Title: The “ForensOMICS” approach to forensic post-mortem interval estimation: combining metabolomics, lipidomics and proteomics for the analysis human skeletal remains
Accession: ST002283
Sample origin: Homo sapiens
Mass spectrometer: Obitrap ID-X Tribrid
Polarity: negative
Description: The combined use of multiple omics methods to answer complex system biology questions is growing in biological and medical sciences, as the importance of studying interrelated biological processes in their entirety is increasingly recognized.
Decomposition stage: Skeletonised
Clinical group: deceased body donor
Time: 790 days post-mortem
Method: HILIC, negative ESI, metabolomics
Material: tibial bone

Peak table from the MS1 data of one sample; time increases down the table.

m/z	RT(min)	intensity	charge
965.408	7.87	6.1e4	-
678.485	7.87	5.4e4	1
677.482	7.87	5.4e4	-
519.388	7.87	5.2e4	-
869.760	7.87	4.9e4	1
730.328	7.87	4.4e4	-
983.845	7.87	4.3e4	-
878.552	7.87	4.2e4	-
819.405	7.87	4.2e4	1
1033.395	7.87	3.9e4	-
673.461	7.87	3.8e4	1
790.403	7.87	3.7e4	1
1103.004	7.87	3.6e4	-
832.449	7.87	3.5e4	-
847.652	7.87	3.4e4	-
663.430	7.87	3.0e4	-
832.564	7.87	2.8e4	-
781.567	7.87	2.8e4	-
719.566	7.87	2.6e4	-
955.650	7.87	2.6e4	-
937.824	7.87	2.5e4	-
955.379	7.87	2.4e4	-
959.390	7.87	2.4e4	-
1177.903	7.87	2.4e4	-
961.396	7.87	2.2e4	-
1095.365	7.87	2.2e4	-
897.421	7.88	8.6e4	1
745.469	7.88	4.1e4	1
813.456	7.88	2.9e4	-
846.415	7.88	2.9e4	1
803.420	7.88	2.6e4	-
924.650	7.89	4.6e4	1
789.610	7.90	1.0e5	1
893.410	7.90	2.9e4	-
667.448	7.92	6.0e4	1
759.575	7.93	3.4e4	1
640.433	7.93	3.4e4	1
531.440	7.94	5.0e4	1
841.641	7.94	4.2e4	1
714.840	7.94	2.2e4	-
612.298	7.94	2.2e4	-
724.870	7.95	2.5e4	-
696.858	7.95	2.5e4	-
698.794	7.95	2.4e4	-
642.835	7.95	2.2e4	-
512.876	7.96	2.9e4	-
770.795	7.96	2.3e4	-
848.810	7.96	2.2e4	-
692.851	7.96	2.2e4	-
838.782	7.96	2.1e4	-
776.811	7.97	3.1e4	-
671.581	7.99	5.2e4	1
446.261	7.99	3.1e4	-
656.821	7.99	2.5e4	-
815.625	8.01	3.7e4	-
813.456	8.01	2.4e4	-
895.775	8.02	7.8e4	1
613.514	8.02	6.8e4	1
471.382	8.02	5.2e4	1
897.421	8.02	5.1e4	-
818.589	8.02	4.5e4	-
613.422	8.02	4.0e4	-
618.444	8.02	3.4e4	-
452.311	8.02	3.4e4	-
678.532	8.02	2.8e4	-
1114.021	8.02	2.8e4	-
967.815	8.02	2.3e4	1
664.511	8.02	2.2e4	-
623.534	8.03	8.9e4	1
1009.861	8.03	7.6e4	1
623.451	8.03	7.5e4	-
599.478	8.03	5.7e4	1
721.434	8.03	4.5e4	1
1103.028	8.03	3.0e4	-
678.361	8.03	2.2e4	-
532.864	8.03	2.2e4	-
597.501	8.03	2.2e4	-
581.524	8.04	5.5e4	1
634.539	8.04	5.3e4	-
538.516	8.04	3.0e4	-
401.924	8.04	2.2e4	-
620.442	8.05	3.4e4	-
748.553	8.05	3.3e4	-
632.347	8.05	3.0e4	-
654.566	8.06	4.1e4	-
571.495	8.06	3.3e4	-
703.444	8.06	2.1e4	-
725.606	8.07	4.5e4	1
696.506	8.07	2.4e4	-
774.375	8.07	2.3e4	-
625.381	8.07	2.8e4	-
921.597	8.07	2.3e4	-
618.521	8.08	8.5e4	1
484.328	8.08	5.5e4	-
645.539	8.08	3.8e4	-
624.510	8.08	2.9e4	-
724.809	8.08	2.5e4	-
921.791	8.09	2.5e4	-
833.451	8.09	2.5e4	-
700.444	8.09	2.4e4	-
629.553	8.10	5.0e4	-
657.505	8.10	3.4e4	-
583.511	8.10	3.1e4	-
972.659	8.10	2.2e4	-
755.351	8.11	3.6e4	-
740.602	8.11	3.1e4	-
634.345	8.11	2.8e4	-
624.863	8.11	2.4e4	-
704.808	8.11	2.3e4	-
635.525	8.12	8.3e4	1
968.677	8.12	4.7e4	1
488.888	8.12	3.1e4	-
1190.275	8.13	1.0e5	-
594.834	8.13	2.4e4	-
580.863	8.13	2.2e4	-
697.574	8.13	2.2e4	-
622.855	8.13	2.1e4	-
572.479	8.14	5.0e4	1
630.444	8.14	3.7e4	-
698.795	8.14	2.2e4	-
666.840	8.14	2.2e4	-
664.511	8.15	9.3e4	1
903.600	8.16	2.2e4	-
631.601	8.17	4.3e4	-
551.502	8.17	4.2e4	-
379.350	8.17	2.3e4	-
708.567	8.17	2.3e4	-
445.220	8.18	2.6e4	-
661.538	8.18	2.2e4	-
616.505	8.19	4.1e4	-
652.511	8.19	3.5e4	-
774.804	8.19	2.8e4	-
491.399	8.19	2.6e4	-
827.584	8.19	2.4e4	-
582.818	8.19	2.1e4	-
698.500	8.20	6.0e4	1
626.534	8.20	4.9e4	1
616.536	8.20	4.2e4	-
637.321	8.20	2.3e4	-
672.576	8.20	2.3e4	-
612.298	8.20	2.3e4	-
610.539	8.21	8.2e4	-
962.674	8.21	7.9e4	1
859.736	8.21	3.1e4	1
662.546	8.21	2.8e4	-
686.834	8.21	2.3e4	-
537.898	8.21	2.1e4	-
609.344	8.22	1.1e5	1
626.335	8.22	3.3e4	-
421.278	8.22	3.2e4	-
656.821	8.22	2.5e4	-
615.533	8.23	6.5e4	-
660.555	8.23	2.4e4	-
757.555	8.23	2.3e4	-
385.937	8.23	2.2e4	-
1014.705	8.24	8.5e4	1
536.882	8.24	2.5e4	-
612.510	8.25	2.9e4	-
588.835	8.25	2.8e4	-
967.630	8.25	2.4e4	-
477.155	8.25	2.1e4	-
622.539	8.26	4.4e4	-
458.877	8.26	2.6e4	-
945.646	8.26	2.2e4	-
988.690	8.27	5.9e4	-
600.510	8.27	4.7e4	-
687.430	8.28	3.1e4	-
1075.574	8.28	2.2e4	-
1007.587	8.29	3.8e4	1
933.582	8.29	3.4e4	1
939.599	8.30	7.7e4	1
989.694	8.30	3.2e4	-
861.582	8.30	3.0e4	-
598.539	8.30	2.3e4	-
793.596	8.31	4.3e4	1
589.445	8.31	4.2e4	-
832.605	8.31	2.8e4	-
769.446	8.31	2.6e4	-
795.632	8.32	2.9e4	1
577.518	8.33	7.0e4	1
985.613	8.33	5.1e4	1
510.347	8.33	3.0e4	-
1053.599	8.33	2.9e4	1
495.360	8.33	2.2e4	-
845.628	8.34	5.6e4	1
740.601	8.34	4.0e4	1
535.384	8.34	3.7e4	-
401.923	8.34	2.6e4	-
730.574	8.34	2.4e4	1
981.600	8.34	2.1e4	-
991.630	8.35	9.7e4	1
725.606	8.35	6.4e4	-
1059.617	8.35	4.8e4	1
1121.587	8.35	3.0e4	-
572.341	8.35	2.3e4	-
835.736	8.36	3.3e4	-
820.615	8.36	2.1e4	-
965.615	8.38	6.4e4	1
726.610	8.38	3.2e4	1
1027.585	8.38	2.9e4	-
